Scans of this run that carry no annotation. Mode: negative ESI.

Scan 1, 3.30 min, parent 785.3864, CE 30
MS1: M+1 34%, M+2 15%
397.1304 100
415.1412 50
327.2357 33
725.3894 19
725.3708 18
283.2481 6
415.1776 5
327.2155 5
161.0441 3
141.0166 2

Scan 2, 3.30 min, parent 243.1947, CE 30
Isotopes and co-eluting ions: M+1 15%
61.9887 100

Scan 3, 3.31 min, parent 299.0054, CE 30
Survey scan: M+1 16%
217.0033 100
173.0129 89
59.0127 87
59.0178 40
156.9822 34
223.0277 24
174.9889 18
61.9899 17
157.0347 17
172.9593 14
157.1238 10
125.0283 6

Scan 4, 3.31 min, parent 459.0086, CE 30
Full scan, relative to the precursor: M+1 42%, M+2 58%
316.9983 100
217.0022 83
298.9942 77
301.0225 40
283.0143 33
398.9119 31
159.0127 27
354.9486 22
299.0092 20
59.0183 15
61.9907 11
174.9907 5

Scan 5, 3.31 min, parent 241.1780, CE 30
59.0167 100
158.9603 70
61.9900 29

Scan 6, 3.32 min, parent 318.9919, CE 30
258.9572 100
174.9899 47
161.0098 36
59.0155 33
258.9861 31
176.9697 19
176.9818 13
158.9647 12

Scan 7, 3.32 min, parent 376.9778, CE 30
265.1446 100
59.0129 24

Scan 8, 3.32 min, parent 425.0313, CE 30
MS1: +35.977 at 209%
201.0215 100
59.0133 39

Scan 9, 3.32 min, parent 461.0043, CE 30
400.9732 100
318.9741 59
318.9919 50
417.2159 40
318.9844 40
317.0250 40
356.9052 31
417.2003 23
303.0334 19

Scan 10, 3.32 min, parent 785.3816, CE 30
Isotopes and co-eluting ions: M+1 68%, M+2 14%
397.1279 100
415.1361 41
327.2315 35
725.3636 35
235.0785 10
725.3398 9
283.2459 7
125.0276 3

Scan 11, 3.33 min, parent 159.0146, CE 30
59.0144 100
123.9012 15
116.9295 11
99.9270 9
114.9379 3
69.0379 3

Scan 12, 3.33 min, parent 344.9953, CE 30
59.0142 100
201.0235 81
203.0223 53
157.0333 22
202.0251 21
159.0369 16
202.9871 8
201.0483 7
143.0167 6
157.0479 3
158.0402 2

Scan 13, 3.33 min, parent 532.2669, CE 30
532.2687 100
214.0506 56
317.2018 51
502.2778 43
407.1401 39
140.0101 37
317.2203 34
163.1381 31
219.1710 29
273.2227 24
196.0408 24
217.0038 21
407.1607 19
59.0135 7

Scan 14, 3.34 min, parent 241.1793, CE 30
59.0154 100
61.9903 39
159.0133 38
114.9691 32
98.9937 30

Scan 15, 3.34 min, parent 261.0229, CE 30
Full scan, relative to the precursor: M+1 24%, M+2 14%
157.0149 100
59.0154 41
98.9923 40
96.9626 39
80.9129 36

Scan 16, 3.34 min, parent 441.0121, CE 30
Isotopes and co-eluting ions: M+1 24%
217.0040 100
397.2463 73
359.0141 21
379.2291 18
201.0281 15
334.8704 10
59.0132 9
173.0027 7
227.1380 5
61.9887 3

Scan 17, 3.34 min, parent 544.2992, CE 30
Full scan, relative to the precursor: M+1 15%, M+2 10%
544.3051 100
347.2576 64
329.2507 43
285.2635 22
61.9860 5
196.0398 5

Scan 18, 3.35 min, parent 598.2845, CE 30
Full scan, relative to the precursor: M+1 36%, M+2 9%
598.2845 100
554.2541 9
186.1192 5
373.2314 4

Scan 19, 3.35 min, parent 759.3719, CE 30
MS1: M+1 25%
397.1302 100
699.3513 52
301.2137 25
415.1334 11
143.0410 3

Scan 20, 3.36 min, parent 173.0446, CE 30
136.9373 100
59.0149 30
57.0366 19
154.9507 16
41.0078 5

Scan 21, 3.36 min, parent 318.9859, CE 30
176.9704 100
161.0145 81
158.9575 58
59.0149 58
236.9905 54
216.9516 45
282.9923 27
258.9818 26
258.9553 21
217.0009 19
173.0122 13
61.9884 11
60.0192 5

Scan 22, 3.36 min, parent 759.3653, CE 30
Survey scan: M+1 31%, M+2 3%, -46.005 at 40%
397.1332 100
699.3393 86
759.3640 36
301.2116 23
415.1293 11
415.1438 11
61.9872 9
113.0234 4

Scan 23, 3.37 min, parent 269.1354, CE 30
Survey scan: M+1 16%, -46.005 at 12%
179.1081 100
207.0969 43

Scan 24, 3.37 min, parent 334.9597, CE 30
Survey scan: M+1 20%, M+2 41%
274.9380 100
176.9969 43
155.0019 40
61.9899 13

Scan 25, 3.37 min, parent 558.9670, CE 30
498.9454 100
522.8142 51
499.2260 22
229.1810 11
476.9812 11
59.0157 8

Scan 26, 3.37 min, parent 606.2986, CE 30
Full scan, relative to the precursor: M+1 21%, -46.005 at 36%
546.2902 100
514.2605 97
532.2578 89
224.0725 64
242.0731 53
289.1722 44
289.1844 44
143.0756 20

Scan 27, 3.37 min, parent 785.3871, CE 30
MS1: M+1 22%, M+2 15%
397.1327 100
327.2295 77
415.1380 41
305.0817 17
725.3760 13
235.0791 10
725.3368 9
179.0546 7
167.0381 4
161.0461 4
283.2390 4
670.2775 3
397.2283 2

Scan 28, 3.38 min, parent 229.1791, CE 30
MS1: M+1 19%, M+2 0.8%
183.1753 100

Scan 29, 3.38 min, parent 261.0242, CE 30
157.0133 100

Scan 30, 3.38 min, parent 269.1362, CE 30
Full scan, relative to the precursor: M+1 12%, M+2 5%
179.1050 100
116.9290 35
207.1113 35
233.1261 25
59.0156 20
61.9921 16
135.1175 9
205.1138 6

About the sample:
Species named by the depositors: Galaxea fascicularis, Clavularia inflata
Instrument: ABI Sciex 6600 TripleTOF
Study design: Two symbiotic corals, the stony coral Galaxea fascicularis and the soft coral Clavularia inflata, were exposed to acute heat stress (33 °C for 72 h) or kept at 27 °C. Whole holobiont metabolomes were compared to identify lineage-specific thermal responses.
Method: HILIC, negative mode
Treatment: heat stress (33 °C)
Time: 72 h
Material: whole coral holobiont
Study: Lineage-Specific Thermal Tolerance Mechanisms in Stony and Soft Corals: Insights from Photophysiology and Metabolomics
